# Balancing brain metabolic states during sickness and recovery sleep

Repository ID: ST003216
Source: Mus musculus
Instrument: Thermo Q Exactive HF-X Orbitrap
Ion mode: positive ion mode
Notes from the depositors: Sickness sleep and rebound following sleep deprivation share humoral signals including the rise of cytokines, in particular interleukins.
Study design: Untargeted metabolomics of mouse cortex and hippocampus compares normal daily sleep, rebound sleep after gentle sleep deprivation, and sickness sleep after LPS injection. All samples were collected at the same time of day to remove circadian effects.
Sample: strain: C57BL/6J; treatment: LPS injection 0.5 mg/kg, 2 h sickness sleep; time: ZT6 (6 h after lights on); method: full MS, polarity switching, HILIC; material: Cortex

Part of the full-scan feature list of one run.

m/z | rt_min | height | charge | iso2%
196.0605 | 8.10 | 2.8e5 | - | -
356.0906 | 8.10 | 2.4e5 | - | -
112.0757 | 8.12 | 4.6e5 | - | -
395.1655 | 8.12 | 3.3e5 | - | -
151.0390 | 8.12 | 2.5e5 | - | -
192.0502 | 8.14 | 5.4e6 | - | -
212.0990 | 8.14 | 2.3e6 | - | -
314.0842 | 8.14 | 9.2e5 | 1 | -
132.0655 | 8.14 | 3.6e5 | - | -
212.0720 | 8.16 | 4.1e5 | - | -
261.1191 | 8.16 | 3.8e5 | - | -
349.1172 | 8.17 | 4.8e6 | 1 | 4
176.1281 | 8.17 | 3.4e5 | - | -
124.0869 | 8.19 | 4.4e6 | - | -
212.1202 | 8.19 | 1.0e6 | - | -
198.0972 | 8.19 | 3.8e5 | - | -
182.1903 | 8.19 | 2.4e5 | - | -
132.1019 | 8.21 | 3.0e6 | - | -
176.0917 | 8.21 | 1.2e6 | - | -
146.0448 | 8.21 | 3.1e5 | - | -
385.1284 | 8.23 | 3.3e6 | 1 | 4
308.0907 | 8.23 | 2.3e6 | - | -
144.9821 | 8.23 | 2.1e6 | - | -
104.0728 | 8.23 | 2.8e5 | - | -
362.1011 | 8.23 | 2.7e5 | - | -
276.9302 | 8.23 | 2.4e5 | - | -
210.0609 | 8.25 | 4.0e6 | 1 | -
148.0604 | 8.25 | 5.1e5 | - | -
254.9483 | 8.25 | 3.1e5 | - | -
86.0600 | 8.27 | 1.6e6 | - | -
134.0811 | 8.27 | 1.6e6 | - | -
174.0397 | 8.27 | 1.4e6 | - | -
169.0495 | 8.27 | 4.3e5 | - | -
209.0767 | 8.27 | 2.7e5 | - | -
132.1019 | 8.29 | 3.6e6 | 1 | -
176.9712 | 8.29 | 3.1e6 | - | -
125.0710 | 8.29 | 2.2e6 | - | -
263.0735 | 8.29 | 1.9e6 | 1 | -
290.1342 | 8.29 | 1.2e6 | 1 | -
212.0892 | 8.29 | 1.2e6 | - | -
